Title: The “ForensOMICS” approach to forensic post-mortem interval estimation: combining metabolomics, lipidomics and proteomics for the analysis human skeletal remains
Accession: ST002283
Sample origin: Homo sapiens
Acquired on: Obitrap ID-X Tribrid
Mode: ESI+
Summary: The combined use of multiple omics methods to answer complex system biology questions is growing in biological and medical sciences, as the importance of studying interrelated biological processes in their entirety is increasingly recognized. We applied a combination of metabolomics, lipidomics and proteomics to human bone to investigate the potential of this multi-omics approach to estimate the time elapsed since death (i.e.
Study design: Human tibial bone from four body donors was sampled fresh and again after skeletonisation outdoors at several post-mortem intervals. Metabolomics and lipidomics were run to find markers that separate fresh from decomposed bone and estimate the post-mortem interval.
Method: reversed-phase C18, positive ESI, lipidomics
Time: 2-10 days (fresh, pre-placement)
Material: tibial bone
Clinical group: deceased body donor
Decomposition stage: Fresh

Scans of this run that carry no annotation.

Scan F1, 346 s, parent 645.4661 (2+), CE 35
  (117.0908 16)
  (133.0857 100)
  (147.3529 12)
  (147.3624 9)
  (173.4559 20)
  (173.4655 11)
  (177.1121 45)
  (199.1252 15)
  (221.1383 17)
  (265.1647 11)
  (313.3100 11)
  (460.2850 13)
  (873.5406 9)
  (1008.7375 11)

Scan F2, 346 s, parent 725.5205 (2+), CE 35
  (133.0857 100)
  (173.4545 28)
  (173.4641 44)
  (175.0965 13)
  (177.1120 55)
  (207.6384 12)
  (221.1381 28)
  (243.1514 11)
  (341.3416 24)
  (353.2165 11)
  (397.2434 12)
  (725.5209 30)
  (916.5743 12)
  (1125.8232 15)

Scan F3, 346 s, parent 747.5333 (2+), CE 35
  (133.0858 100)
  (173.4564 37)
  (173.4658 15)
  (177.1120 46)
  (199.1251 11)
  (221.1383 26)
  (229.6519 11)
  (309.1903 8)
  (341.3413 10)
  (1080.7937 8)
  (1124.8242 9)
  (1168.8464 9)
  (1169.8496 8)
  (1212.8740 8)

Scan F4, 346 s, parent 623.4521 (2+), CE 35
  (117.0908 15)
  (133.0857 100)
  (173.4573 49)
  (177.1120 47)
  (221.1383 32)
  (243.1508 8)
  (265.1643 8)
  (313.3100 20)
  (353.2173 11)
  (357.3361 16)
  (589.4803 16)
  (767.4610 8)
  (784.4878 8)
  (1053.7607 11)

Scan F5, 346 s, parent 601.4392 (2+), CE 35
  (117.0909 14)
  (133.0857 100)
  (147.3542 18)
  (147.3649 11)
  (173.4600 42)
  (177.1120 53)
  (199.1253 18)
  (221.1384 30)
  (313.3100 14)
  (415.2542 12)
  (723.4388 10)
  (740.4606 10)
  (920.6897 10)
  (1008.7404 10)

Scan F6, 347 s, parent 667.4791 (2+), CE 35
  (133.0857 100)
  (173.4606 95)
  (177.1121 65)
  (199.1254 21)
  (221.1385 26)
  (229.6518 13)
  (313.3102 20)
  (353.2172 16)
  (357.3362 19)
  (659.4686 15)
  (872.5434 13)
  (1005.6205 15)
  (1053.7717 15)
  (1141.8073 13)

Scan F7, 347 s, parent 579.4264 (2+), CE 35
  (133.0857 100)
  (147.3551 24)
  (147.3652 17)
  (173.4626 46)
  (177.1121 37)
  (199.1254 15)
  (221.1383 30)
  (229.6518 13)
  (348.2093 11)
  (353.2169 12)
  (534.4123 52)
  (679.4093 15)
  (696.4391 13)
  (740.4637 17)

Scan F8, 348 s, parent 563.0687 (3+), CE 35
  (167.1798 13)
  (173.4592 90)
  (177.1119 33)
  (193.0163 100)
  (211.0269 58)
  (221.1384 12)
  (244.6877 10)
  (289.1830 72)
  (361.2045 33)
  (379.2156 81)
  (518.1329 10)
  (547.3317 77)
  (547.4022 82)
  (1313.0842 10)

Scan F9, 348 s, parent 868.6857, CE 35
  (95.0854 62)
  (121.1009 73)
  (133.0856 69)
  (173.0401 54)
  (202.0987 55)
  (465.3566 76)
  (491.3769 68)
  (573.4893 100)
  (587.4607 61)
  (592.0200 62)
  (620.9402 79)
  (661.3433 62)
  (779.8032 61)
  (833.6963 61)

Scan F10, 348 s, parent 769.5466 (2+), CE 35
  (131.0699 15)
  (133.0857 100)
  (173.4571 63)
  (173.4661 12)
  (177.1120 60)
  (199.1246 12)
  (221.1381 22)
  (227.2000 12)
  (341.3415 16)
  (385.3672 15)
  (769.5503 45)
  (960.5986 12)
  (1004.6146 15)
  (1345.9539 13)

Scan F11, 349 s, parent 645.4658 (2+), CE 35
  (117.0910 9)
  (133.0857 100)
  (173.4571 54)
  (173.4664 12)
  (177.1120 49)
  (178.1152 8)
  (199.1252 9)
  (221.1383 17)
  (283.1750 8)
  (353.2180 8)
  (637.4551 9)
  (921.6882 8)
  (965.7156 9)
  (1053.7692 10)

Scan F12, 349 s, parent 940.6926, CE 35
  (95.0853 4)
  (295.2278 3)
  (342.9913 4)
  (357.0002 4)
  (372.2441 3)
  (477.9867 5)
  (507.4016 3)
  (547.4725 5)
  (575.4949 4)
  (627.4577 4)
  (637.4251 3)
  (643.4675 4)
  (717.8377 3)
  (940.6919 100)

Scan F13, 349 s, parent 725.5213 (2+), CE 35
  (133.0857 100)
  (161.1168 13)
  (173.4604 100)
  (177.1120 52)
  (199.1251 19)
  (221.1381 37)
  (229.6512 13)
  (243.1513 13)
  (341.3415 19)
  (342.3445 14)
  (717.0071 16)
  (717.5074 15)
  (725.5231 13)
  (916.5659 14)

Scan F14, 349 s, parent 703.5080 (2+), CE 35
  (131.0702 7)
  (133.0857 100)
  (134.0891 9)
  (173.4541 17)
  (173.4635 42)
  (177.1121 40)
  (184.0732 24)
  (221.1383 19)
  (341.3404 6)
  (353.2177 7)
  (385.3686 7)
  (1036.7620 8)
  (1080.8037 7)
  (1196.4884 7)

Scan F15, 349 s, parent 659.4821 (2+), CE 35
  (117.0908 18)
  (133.0857 100)
  (173.4597 88)
  (177.1120 54)
  (199.1250 20)
  (221.1382 29)
  (309.1908 18)
  (341.3418 22)
  (353.2169 10)
  (385.3685 17)
  (642.4852 11)
  (651.4694 12)
  (784.4907 16)
  (1124.8176 11)

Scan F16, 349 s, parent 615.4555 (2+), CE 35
  (117.0909 11)
  (133.0857 100)
  (173.4587 97)
  (177.1120 48)
  (199.1252 14)
  (221.1376 20)
  (309.1926 10)
  (341.3420 15)
  (598.4577 14)
  (679.4113 13)
  (740.4614 10)
  (828.5157 18)
  (992.7388 12)
  (1037.7711 10)

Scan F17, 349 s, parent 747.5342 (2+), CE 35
  (133.0857 100)
  (147.3467 11)
  (147.3571 24)
  (147.3670 10)
  (173.4563 34)
  (173.4658 14)
  (177.1120 59)
  (184.0732 26)
  (199.1256 13)
  (221.1383 41)
  (229.6515 10)
  (341.3417 18)
  (739.5204 17)
  (1212.8672 11)

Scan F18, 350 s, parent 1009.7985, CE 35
  (133.0858 100)
  (169.9839 35)
  (177.1119 87)
  (183.0116 32)
  (196.8464 38)
  (201.1948 34)
  (306.2202 39)
  (314.1654 37)
  (367.3185 47)
  (495.2649 39)
  (507.7003 45)
  (832.7300 45)
  (992.7139 77)

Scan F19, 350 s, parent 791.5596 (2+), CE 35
  (133.0857 100)
  (161.1172 8)
  (173.4587 42)
  (177.1120 42)
  (199.1251 9)
  (221.1383 26)
  (309.1905 8)
  (341.3416 16)
  (774.5615 8)
  (783.0443 9)
  (1169.8502 8)
  (1256.9008 8)
  (1257.9034 9)
  (1389.9698 7)

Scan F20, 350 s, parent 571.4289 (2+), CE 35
  (117.0909 11)
  (133.0858 100)
  (134.0891 13)
  (173.4610 44)
  (177.1120 48)
  (199.1253 14)
  (221.1384 19)
  (341.3417 11)
  (371.2280 10)
  (372.2321 13)
  (428.2615 9)
  (428.7638 10)
  (554.4339 19)
  (679.4150 8)

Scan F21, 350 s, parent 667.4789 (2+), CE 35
  (133.0857 100)
  (134.0891 8)
  (173.4619 45)
  (177.1119 48)
  (221.1381 22)
  (283.1756 9)
  (313.3100 16)
  (353.2169 8)
  (357.3377 9)
  (659.4657 9)
  (667.4779 9)
  (811.4884 8)
  (960.5883 14)
  (1052.7628 9)

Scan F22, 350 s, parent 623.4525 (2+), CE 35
  (117.0909 16)
  (133.0858 100)
  (147.3607 14)
  (173.4571 25)
  (173.4661 9)
  (177.1121 57)
  (199.1253 10)
  (221.1383 30)
  (251.6643 9)
  (283.1749 9)
  (313.3100 11)
  (353.2176 9)
  (357.3377 10)
  (589.4824 32)

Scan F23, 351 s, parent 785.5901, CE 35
  (89.0596 2)
  (91.0541 2)
  (93.8976 2)
  (95.0855 5)
  (97.1009 2)
  (109.1011 5)
  (109.1237 2)
  (133.0858 4)
  (135.9838 2)
  (402.8256 3)
  (494.3570 4)
  (498.6729 3)
  (613.4839 5)
  (785.5923 100)

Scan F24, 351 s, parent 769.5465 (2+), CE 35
  (133.0857 100)
  (173.4536 19)
  (173.4632 49)
  (177.1120 42)
  (221.1382 19)
  (227.2007 8)
  (265.1648 7)
  (283.1760 9)
  (341.3409 10)
  (355.7922 7)
  (397.2437 10)
  (769.5505 19)
  (879.1735 7)
  (1168.8459 8)

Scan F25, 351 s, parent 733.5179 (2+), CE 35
  (133.0857 100)
  (134.0891 15)
  (173.4597 86)
  (177.1120 62)
  (199.1254 10)
  (221.1381 30)
  (309.1905 10)
  (313.3105 13)
  (389.6187 10)
  (397.2432 9)
  (726.0059 11)
  (988.0393 10)
  (1120.8654 10)
  (1433.8859 10)

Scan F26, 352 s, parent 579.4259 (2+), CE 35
  (117.0911 11)
  (131.0701 8)
  (133.0856 100)
  (173.4613 81)
  (177.1118 55)
  (199.1242 13)
  (221.1380 20)
  (239.1484 7)
  (265.1650 7)
  (293.4868 7)
  (313.3100 11)
  (357.3355 9)
  (828.5172 11)
  (920.6895 10)

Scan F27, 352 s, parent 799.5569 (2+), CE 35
  (133.0858 100)
  (147.3530 29)
  (147.3629 29)
  (147.3726 15)
  (173.4626 61)
  (177.1120 33)
  (221.1386 28)
  (309.1903 14)
  (313.3089 14)
  (357.3350 14)
  (746.6032 16)
  (918.0393 16)
  (1262.0676 13)
  (1323.0470 15)

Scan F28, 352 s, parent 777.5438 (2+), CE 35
  (133.0857 52)
  (163.5860 8)
  (173.4617 100)
  (177.1119 20)
  (186.6398 8)
  (278.9572 8)
  (536.1155 9)
  (589.4833 11)
  (724.2410 8)
  (742.5606 8)
  (860.5762 8)
  (960.5928 10)
  (1052.7708 10)
  (1180.7537 11)

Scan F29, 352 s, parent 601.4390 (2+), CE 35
  (133.0856 52)
  (152.1822 10)
  (165.6721 9)
  (172.5064 9)
  (173.4563 100)
  (173.4659 42)
  (174.0547 8)
  (177.1120 23)
  (187.0966 9)
  (221.1384 12)
  (241.3345 11)
  (253.7294 11)
  (1009.7369 10)
  (1182.4698 13)

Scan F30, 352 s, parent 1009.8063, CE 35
  (125.8570 25)
  (129.8523 22)
  (129.8619 24)
  (133.0856 100)
  (308.6951 35)
  (319.8476 43)
  (343.3761 32)
  (416.3585 34)
  (618.4633 35)
  (960.1744 41)

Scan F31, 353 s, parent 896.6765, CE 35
  (95.0853 40)
  (193.8561 59)
  (200.2440 53)
  (206.0219 55)
  (227.2011 77)
  (281.6971 56)
  (283.2626 79)
  (297.9631 62)
  (547.4722 71)
  (565.4062 100)
  (601.5175 77)
  (625.2395 63)
  (708.2526 69)
  (793.6111 75)

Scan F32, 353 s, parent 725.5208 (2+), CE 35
  (133.0857 100)
  (173.4581 87)
  (177.1120 49)
  (199.1257 19)
  (221.1384 34)
  (229.6515 14)
  (265.1650 16)
  (309.1902 11)
  (341.3420 18)
  (385.3687 13)
  (725.5173 15)
  (784.4907 12)
  (1257.9076 12)
  (1310.2147 12)

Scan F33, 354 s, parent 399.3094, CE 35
  (111.0439 9)
  (123.0290 9)
  (129.0541 10)
  (141.0095 9)
  (149.8655 8)
  (239.0035 9)
  (399.3086 100)

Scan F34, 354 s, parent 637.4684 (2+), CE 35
  (117.0908 12)
  (133.0857 100)
  (147.3551 12)
  (173.4564 17)
  (177.1120 43)
  (199.1250 17)
  (221.1381 27)
  (283.1748 10)
  (341.3416 14)
  (353.2179 11)
  (740.4628 9)
  (784.4926 10)
  (904.6950 9)
  (1036.7734 10)

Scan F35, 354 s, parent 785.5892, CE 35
  (89.0595 4)
  (95.0854 4)
  (109.1010 4)
  (133.0857 4)
  (184.0729 5)
  (314.2785 3)
  (337.2361 3)
  (573.4865 3)
  (574.4948 3)
  (576.5069 4)
  (613.4785 6)
  (642.2985 3)
  (767.6161 3)
  (785.5871 100)

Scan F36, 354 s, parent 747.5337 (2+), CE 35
  (133.0857 100)
  (147.3533 15)
  (147.3639 9)
  (173.4589 40)
  (177.1120 52)
  (184.0731 49)
  (221.1382 30)
  (229.6516 12)
  (283.1755 12)
  (341.3410 11)
  (385.3681 11)
  (739.5224 10)
  (960.5921 9)
  (1257.9077 10)

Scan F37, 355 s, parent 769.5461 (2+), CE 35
  (133.0858 45)
  (173.4571 100)
  (173.4670 23)
  (177.1121 19)
  (204.1599 9)
  (221.1384 15)
  (279.2517 10)
  (318.2229 10)
  (329.9614 10)
  (490.8286 11)
  (529.0229 11)
  (627.8436 12)
  (753.5194 10)
  (769.5493 10)

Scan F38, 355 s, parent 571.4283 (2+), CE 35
  (133.0857 78)
  (138.1308 10)
  (163.1044 12)
  (169.7318 10)
  (173.4556 100)
  (173.4651 70)
  (177.1117 40)
  (204.4915 10)
  (221.1383 32)
  (258.6652 11)
  (401.7733 14)
  (434.2103 12)
  (633.2039 13)
  (784.4919 17)

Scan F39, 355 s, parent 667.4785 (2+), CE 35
  (131.0701 12)
  (133.0857 100)
  (173.4606 80)
  (177.1120 50)
  (199.1250 18)
  (221.1381 21)
  (229.6514 14)
  (243.1511 13)
  (313.3097 20)
  (353.2171 12)
  (658.9656 12)
  (872.5413 10)
  (1052.7561 9)
  (1185.8497 9)

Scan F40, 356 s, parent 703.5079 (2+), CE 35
  (133.0857 100)
  (173.4559 35)
  (173.4653 20)
  (177.1120 52)
  (184.0732 38)
  (199.1252 12)
  (221.1383 28)
  (229.6518 8)
  (309.1910 9)
  (341.3419 11)
  (353.2176 9)
  (695.4934 11)
  (828.5165 9)
  (1124.8237 10)

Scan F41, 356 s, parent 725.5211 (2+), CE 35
  (131.0701 8)
  (133.0857 100)
  (173.4595 40)
  (177.1119 53)
  (199.1251 12)
  (221.1381 33)
  (341.3414 17)
  (353.2175 9)
  (385.3684 11)
  (717.5091 12)
  (725.5185 9)
  (960.5943 9)
  (1124.8223 8)
  (1257.9017 9)

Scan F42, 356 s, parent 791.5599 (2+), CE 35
  (133.0857 100)
  (173.4626 35)
  (177.1120 53)
  (199.1249 15)
  (221.1382 31)
  (309.1908 8)
  (339.2892 9)
  (341.3420 14)
  (353.2175 9)
  (385.3682 12)
  (774.5707 9)
  (783.5504 8)
  (1212.8672 9)
  (1345.9508 7)

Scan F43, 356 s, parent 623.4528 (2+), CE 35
  (117.0907 9)
  (133.0857 100)
  (173.4575 42)
  (177.1120 42)
  (199.1252 15)
  (221.1383 21)
  (277.2157 13)
  (309.1908 9)
  (313.3094 16)
  (353.2173 10)
  (357.3372 11)
  (397.2438 9)
  (589.4824 38)
  (811.4888 9)

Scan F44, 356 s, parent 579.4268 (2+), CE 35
  (117.0908 9)
  (133.0857 100)
  (147.3611 12)
  (173.4564 18)
  (177.1120 45)
  (199.1250 16)
  (221.1381 32)
  (265.1639 8)
  (313.3098 14)
  (397.2449 9)
  (450.2736 10)
  (740.4657 11)
  (784.4885 10)
  (921.6824 9)

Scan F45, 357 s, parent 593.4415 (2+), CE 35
  (133.0857 80)
  (173.4539 23)
  (173.4631 100)
  (177.1120 50)
  (199.1246 17)
  (221.1384 27)
  (221.6394 24)
  (393.2021 18)
  (459.2923 18)
  (546.7219 16)
  (576.5078 24)
  (672.0922 17)
  (769.4533 22)
  (905.6852 17)

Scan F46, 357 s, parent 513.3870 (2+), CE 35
  (133.0856 100)
  (134.0890 8)
  (147.3503 11)
  (147.3597 19)
  (147.3696 9)
  (173.4555 20)
  (173.4651 17)
  (177.1120 48)
  (221.1382 21)
  (243.1520 11)
  (327.2018 16)
  (328.2047 27)
  (384.2368 16)
  (608.3837 8)

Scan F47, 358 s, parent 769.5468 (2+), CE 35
  (133.0857 100)
  (173.4602 45)
  (177.1119 44)
  (199.1248 8)
  (221.1382 28)
  (229.6510 12)
  (265.1649 9)
  (283.1750 8)
  (309.1910 12)
  (341.3416 23)
  (353.2169 10)
  (385.3679 12)
  (467.3728 8)
  (769.5502 30)

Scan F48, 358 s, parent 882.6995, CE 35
  (109.1009 50)
  (211.2221 49)
  (227.2006 85)
  (236.7584 49)
  (258.2307 57)
  (387.9989 70)
  (439.4106 63)
  (467.3713 65)
  (519.2047 50)
  (574.9756 55)
  (614.1727 61)
  (690.9521 55)
  (698.6563 60)
  (768.5137 100)

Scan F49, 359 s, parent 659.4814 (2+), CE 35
  (117.0908 15)
  (131.0701 10)
  (133.0857 100)
  (147.3308 7)
  (147.3401 8)
  (147.3501 12)
  (147.3598 18)
  (147.3698 9)
  (173.4609 44)
  (177.1121 42)
  (221.1382 12)
  (341.3418 9)
  (385.3708 8)
  (1300.8126 7)

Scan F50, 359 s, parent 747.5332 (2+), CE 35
  (131.0701 12)
  (133.0857 100)
  (173.4589 70)
  (177.1120 55)
  (184.0733 13)
  (199.1249 15)
  (221.1383 31)
  (265.1644 11)
  (341.3425 21)
  (353.2182 14)
  (960.5952 10)
  (1168.8516 13)
  (1169.8387 10)
  (1257.9037 13)

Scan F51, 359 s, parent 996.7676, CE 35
  (121.1010 62)
  (127.8363 58)
  (131.0705 68)
  (133.0857 70)
  (133.1004 72)
  (156.9695 77)
  (177.1125 71)
  (177.1271 100)
  (223.8429 70)
  (318.0973 78)

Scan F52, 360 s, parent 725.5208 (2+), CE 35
  (133.0860 100)
  (173.4538 26)
  (173.4634 68)
  (177.1124 54)
  (199.1254 14)
  (221.1387 31)
  (265.1651 16)
  (341.3423 24)
  (353.2179 11)
  (385.3676 13)
  (397.2456 16)
  (717.0061 14)
  (725.5219 15)
  (916.5641 11)

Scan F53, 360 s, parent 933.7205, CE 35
  (94.0320 38)
  (95.0852 56)
  (133.0857 54)
  (147.1252 57)
  (189.9690 61)
  (221.2337 67)
  (293.2106 100)
  (329.7593 65)
  (380.0204 65)
  (869.6833 78)
  (880.6764 81)

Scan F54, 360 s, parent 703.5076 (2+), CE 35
  (133.0856 100)
  (147.3561 11)
  (173.4615 23)
  (177.1119 48)
  (184.0731 57)
  (199.1251 12)
  (221.1381 28)
  (265.1643 9)
  (283.1750 9)
  (309.1906 9)
  (341.3417 18)
  (385.3691 13)
  (695.4969 11)
  (1080.7968 11)

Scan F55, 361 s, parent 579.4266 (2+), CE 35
  (117.0907 13)
  (133.0857 100)
  (173.4567 39)
  (173.4662 12)
  (177.1120 50)
  (199.1252 9)
  (221.1381 32)
  (283.1750 10)
  (309.1918 10)
  (313.3101 9)
  (450.2747 10)
  (679.4100 11)
  (723.4391 10)
  (964.7104 10)

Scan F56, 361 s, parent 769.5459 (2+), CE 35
  (133.0857 100)
  (173.4619 93)
  (177.1119 62)
  (207.6376 17)
  (221.1384 39)
  (243.1505 13)
  (341.3418 12)
  (353.2182 15)
  (385.3692 17)
  (769.5524 28)
  (1004.6082 12)
  (1048.6361 14)
  (1212.8735 14)
  (1257.9059 12)

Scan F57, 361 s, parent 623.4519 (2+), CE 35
  (124.1908 8)
  (133.0857 36)
  (173.4600 100)
  (177.1121 29)
  (207.6378 9)
  (221.1384 14)
  (299.2799 9)
  (300.3705 10)
  (313.3106 11)
  (316.5074 8)
  (407.9487 8)
  (494.2992 9)
  (662.9374 9)
  (1041.0471 9)

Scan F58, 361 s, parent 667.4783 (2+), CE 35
  (133.0857 80)
  (172.0603 9)
  (173.4540 31)
  (173.4632 100)
  (176.1598 9)
  (177.1120 33)
  (221.1384 20)
  (243.1534 11)
  (337.8763 10)
  (365.9788 10)
  (455.7819 10)
  (1080.8041 11)
  (1205.3969 11)
  (1261.6301 12)

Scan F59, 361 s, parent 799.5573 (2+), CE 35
  (133.0856 100)
  (147.3419 11)
  (147.3505 24)
  (147.3609 37)
  (147.3807 13)
  (173.4625 71)
  (177.1120 39)
  (221.1378 25)
  (508.3706 19)
  (510.1285 13)
  (702.8462 14)
  (746.5910 14)
  (791.0375 15)
  (1227.8179 13)

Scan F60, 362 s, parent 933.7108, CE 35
  (94.0238 38)
  (130.8486 53)
  (133.0855 81)
  (135.0804 65)
  (139.8658 56)
  (154.9324 62)
  (154.9534 63)
  (293.2114 72)
  (357.7448 74)
  (590.4868 100)

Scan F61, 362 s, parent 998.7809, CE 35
  (109.1008 93)
  (129.1595 74)
  (143.9620 72)
  (161.1318 67)
  (161.8665 80)
  (185.9791 83)
  (210.0891 91)
  (221.8853 86)
  (240.2715 90)
  (699.5245 95)
  (741.2348 94)
  (820.6204 100)
  (980.7156 96)

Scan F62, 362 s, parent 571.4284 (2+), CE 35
  (117.0909 11)
  (133.0856 100)
  (134.0890 11)
  (173.4558 74)
  (173.4653 48)
  (177.1119 50)
  (199.1254 7)
  (221.1384 19)
  (479.3568 8)
  (524.6582 8)
  (554.4342 14)
  (608.3848 7)
  (676.5706 9)
  (1021.5038 9)

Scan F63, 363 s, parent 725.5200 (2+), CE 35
  (133.0856 84)
  (173.4582 100)
  (177.1118 49)
  (221.1381 28)
  (243.1510 17)
  (341.3422 12)
  (916.5682 16)
  (961.5997 13)
  (1048.6555 12)
  (1124.8123 10)
  (1169.8517 11)
  (1254.0400 11)
  (1256.9171 11)
  (1257.8964 13)

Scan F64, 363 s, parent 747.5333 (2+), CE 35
  (133.0856 100)
  (173.4556 74)
  (173.4652 56)
  (177.1119 32)
  (186.2071 8)
  (213.1116 9)
  (213.3447 8)
  (329.6819 10)
  (340.2325 10)
  (380.6531 9)
  (472.5686 10)
  (520.6161 10)
  (910.9434 10)
  (1081.9768 11)

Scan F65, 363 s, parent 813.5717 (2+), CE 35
  (136.6407 8)
  (153.6561 6)
  (173.4572 100)
  (173.4666 21)
  (177.1121 23)
  (221.1383 11)
  (248.9683 7)
  (330.7104 9)
  (364.4853 8)
  (396.6761 9)
  (660.9061 8)
  (727.8292 10)
  (894.1343 10)
  (926.9697 10)

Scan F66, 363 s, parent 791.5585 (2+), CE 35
  (133.0856 73)
  (162.6111 7)
  (173.4598 100)
  (175.0977 7)
  (177.1118 30)
  (202.3081 7)
  (221.1381 17)
  (238.3604 7)
  (357.3175 7)
  (565.1183 9)
  (586.7279 8)
  (903.3464 8)
  (1086.2563 8)
  (1426.8196 8)

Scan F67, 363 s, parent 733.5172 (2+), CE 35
  (133.0857 100)
  (147.3518 20)
  (147.3617 26)
  (173.4618 56)
  (175.0964 14)
  (177.1117 50)
  (199.1245 12)
  (221.1385 14)
  (229.6514 13)
  (313.3097 18)
  (353.2172 14)
  (357.3370 14)
  (725.0101 11)
  (916.5709 14)

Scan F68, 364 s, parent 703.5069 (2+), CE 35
  (133.0857 64)
  (173.4618 100)
  (177.1119 38)
  (184.0731 19)
  (219.1221 8)
  (221.1382 21)
  (251.6665 8)
  (265.1643 9)
  (341.3416 11)
  (385.3691 10)
  (652.4249 8)
  (686.5119 10)
  (960.5927 11)
  (1081.8029 8)

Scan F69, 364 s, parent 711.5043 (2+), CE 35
  (133.0856 76)
  (147.3372 21)
  (147.3575 60)
  (147.3668 28)
  (147.3759 27)
  (147.3864 19)
  (173.4564 100)
  (173.4658 42)
  (177.1118 49)
  (322.4286 21)
  (324.5439 19)
  (331.0325 19)
  (436.1824 20)
  (892.9264 20)

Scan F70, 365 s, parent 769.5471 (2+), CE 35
  (131.0700 11)
  (133.0857 100)
  (173.4614 48)
  (177.1120 61)
  (199.1254 11)
  (221.1383 29)
  (309.1908 9)
  (341.3428 11)
  (385.3676 13)
  (761.5341 16)
  (769.5521 21)
  (1048.6451 12)
  (1212.8784 11)
  (1301.9290 12)

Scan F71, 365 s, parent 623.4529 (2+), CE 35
  (117.0907 20)
  (133.0857 100)
  (173.4616 89)
  (177.1120 50)
  (221.1382 31)
  (243.1515 10)
  (309.1901 8)
  (313.3105 11)
  (472.6393 8)
  (589.4834 11)
  (784.4895 12)
  (811.4930 10)
  (872.5329 8)
  (1052.7653 13)

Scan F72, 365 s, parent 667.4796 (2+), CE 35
  (133.0857 100)
  (147.3534 10)
  (173.4571 21)
  (177.1119 49)
  (199.1251 16)
  (221.1382 26)
  (243.1514 8)
  (283.1744 8)
  (313.3095 16)
  (353.2178 12)
  (357.3365 10)
  (828.5186 8)
  (872.5403 13)
  (916.5657 11)

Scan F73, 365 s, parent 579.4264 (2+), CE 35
  (117.0908 14)
  (133.0857 100)
  (173.4603 65)
  (177.1119 61)
  (199.1250 16)
  (221.1382 25)
  (243.1515 12)
  (283.1753 19)
  (309.1905 9)
  (313.3099 10)
  (357.3371 13)
  (635.3841 11)
  (723.4319 9)
  (828.5130 9)

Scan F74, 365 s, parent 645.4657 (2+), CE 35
  (117.0908 11)
  (131.0700 13)
  (133.0857 100)
  (134.0891 12)
  (147.3545 17)
  (147.3647 13)
  (147.3745 8)
  (173.4596 44)
  (177.1119 45)
  (178.1151 10)
  (221.1376 14)
  (313.3112 12)
  (353.2165 8)
  (637.4543 12)

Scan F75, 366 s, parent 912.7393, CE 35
  (96.8965 36)
  (109.1010 39)
  (121.1007 47)
  (135.1292 44)
  (142.0165 43)
  (239.9878 59)
  (334.2807 59)
  (375.6559 64)
  (467.3708 78)
  (547.4741 100)
  (565.4755 79)
  (571.8598 89)
  (617.5156 92)
  (710.3435 68)

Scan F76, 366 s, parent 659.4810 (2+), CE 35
  (117.0909 12)
  (133.0856 73)
  (173.4583 100)
  (177.1122 32)
  (221.1387 13)
  (309.1896 11)
  (341.3415 15)
  (501.1866 10)
  (567.3832 9)
  (651.4689 16)
  (1071.4932 10)
  (1080.7947 11)
  (1124.8193 12)
  (1222.8219 9)

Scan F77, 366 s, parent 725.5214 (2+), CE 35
  (133.0856 100)
  (173.4569 90)
  (173.4664 24)
  (177.1120 39)
  (199.1245 10)
  (221.1383 18)
  (238.4207 8)
  (246.9836 8)
  (276.9927 9)
  (439.4716 10)
  (621.1240 9)
  (725.5236 10)
  (866.8251 10)
  (1079.6370 9)

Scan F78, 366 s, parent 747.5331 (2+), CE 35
  (131.0704 10)
  (133.0856 100)
  (173.4547 43)
  (173.4641 61)
  (177.1119 37)
  (246.0522 9)
  (254.8091 9)
  (312.4841 10)
  (414.7832 9)
  (594.0688 11)
  (750.5092 10)
  (811.7800 10)
  (1040.7000 12)
  (1167.8273 11)

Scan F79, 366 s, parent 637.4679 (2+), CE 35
  (117.0908 19)
  (133.0857 100)
  (173.4572 87)
  (173.4664 14)
  (177.1120 53)
  (199.1253 13)
  (221.1382 17)
  (309.1895 12)
  (341.3408 12)
  (385.3694 11)
  (447.4634 10)
  (510.4132 10)
  (759.8473 12)
  (1037.7729 14)

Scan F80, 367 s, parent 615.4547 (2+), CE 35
  (133.0857 100)
  (147.3560 22)
  (147.3658 15)
  (173.4594 56)
  (177.1120 49)
  (199.1256 16)
  (221.1383 39)
  (243.1511 13)
  (265.1648 19)
  (341.3411 15)
  (385.3672 11)
  (598.4606 16)
  (679.4142 10)
  (740.4639 12)

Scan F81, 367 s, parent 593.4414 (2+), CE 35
  (117.0906 13)
  (133.0857 100)
  (134.0889 13)
  (173.4535 13)
  (173.4627 64)
  (177.1120 47)
  (178.1152 18)
  (221.1378 20)
  (353.2166 13)
  (450.7746 17)
  (459.2915 13)
  (785.4918 12)
  (861.6638 12)
  (905.6964 15)

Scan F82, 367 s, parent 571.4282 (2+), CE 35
  (133.0857 48)
  (173.4614 100)
  (177.1120 24)
  (243.6528 13)
  (256.6103 11)
  (258.8343 11)
  (287.5760 12)
  (320.3269 11)
  (378.5746 13)
  (478.8234 12)
  (600.0319 12)
  (609.8119 11)
  (905.2518 12)
  (1129.7252 14)

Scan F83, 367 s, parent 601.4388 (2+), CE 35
  (117.0910 6)
  (133.0855 70)
  (134.0890 9)
  (173.4587 100)
  (177.1118 31)
  (199.6267 7)
  (221.1378 11)
  (223.3490 7)
  (281.3669 7)
  (313.3087 10)
  (637.1133 7)
  (645.0784 7)
  (876.3849 8)
  (965.7092 13)

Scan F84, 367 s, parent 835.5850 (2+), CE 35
  (147.3546 73)
  (147.3646 49)
  (147.3736 32)
  (173.4544 62)
  (173.4639 100)
  (177.1121 83)
  (221.1378 36)
  (227.1278 39)
  (229.6506 33)
  (521.3845 74)
  (545.3839 77)
  (575.5018 54)
  (651.5325 32)
  (755.5956 38)

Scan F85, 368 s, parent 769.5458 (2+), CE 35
  (133.0857 100)
  (173.4562 59)
  (173.4656 26)
  (177.1119 33)
  (221.1384 19)
  (243.1518 11)
  (341.3421 13)
  (358.5987 8)
  (476.6554 8)
  (516.1125 8)
  (761.0364 11)
  (769.5496 22)
  (1248.6283 9)
  (1295.1873 8)

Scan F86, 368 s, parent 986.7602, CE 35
  (171.1691 14)
  (192.0351 14)
  (198.9933 16)
  (243.2563 14)
  (277.2152 22)
  (293.2104 18)
  (393.1016 17)
  (435.0820 18)
  (499.9830 17)
  (641.4396 21)
  (737.6766 18)
  (746.3820 19)
  (898.6465 100)
  (945.2552 20)

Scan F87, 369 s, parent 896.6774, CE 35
  (95.0853 15)
  (107.0856 16)
  (164.0758 13)
  (197.9994 12)
  (200.0220 13)
  (207.9251 11)
  (281.1758 13)
  (393.1111 16)
  (601.5181 19)
  (617.5146 15)
  (745.5853 18)
  (745.6603 17)
  (817.1101 15)
  (896.6648 100)

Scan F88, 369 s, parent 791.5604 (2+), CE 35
  (133.0857 100)
  (134.0890 12)
  (173.4589 61)
  (177.1120 60)
  (199.1250 13)
  (221.1381 24)
  (265.1645 10)
  (341.3415 15)
  (353.2175 10)
  (385.3682 12)
  (675.4808 14)
  (774.5673 10)
  (783.5483 13)
  (1092.6680 10)

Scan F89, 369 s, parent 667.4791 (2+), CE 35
  (133.0856 100)
  (147.3520 10)
  (147.3618 11)
  (173.4610 26)
  (177.1120 40)
  (199.1252 9)
  (221.1381 30)
  (265.1647 8)
  (283.1751 8)
  (313.3096 21)
  (353.2169 9)
  (357.3359 12)
  (828.5170 8)
  (1052.7661 11)

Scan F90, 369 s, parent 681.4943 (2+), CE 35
  (133.0857 60)
  (155.5860 10)
  (173.4535 34)
  (173.4630 100)
  (174.0609 11)
  (177.1121 19)
  (186.1945 9)
  (187.9821 9)
  (208.6332 9)
  (221.1377 11)
  (249.7275 11)
  (277.2251 12)
  (579.7324 13)
  (1280.8286 15)

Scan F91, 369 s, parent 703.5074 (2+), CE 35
  (133.0857 48)
  (173.4533 17)
  (173.4625 100)
  (177.1120 31)
  (184.0731 15)
  (256.2134 10)
  (357.7610 10)
  (409.2675 11)
  (429.7032 10)
  (589.1834 10)
  (601.1492 10)
  (865.7039 10)
  (966.3933 11)
  (1218.5830 11)
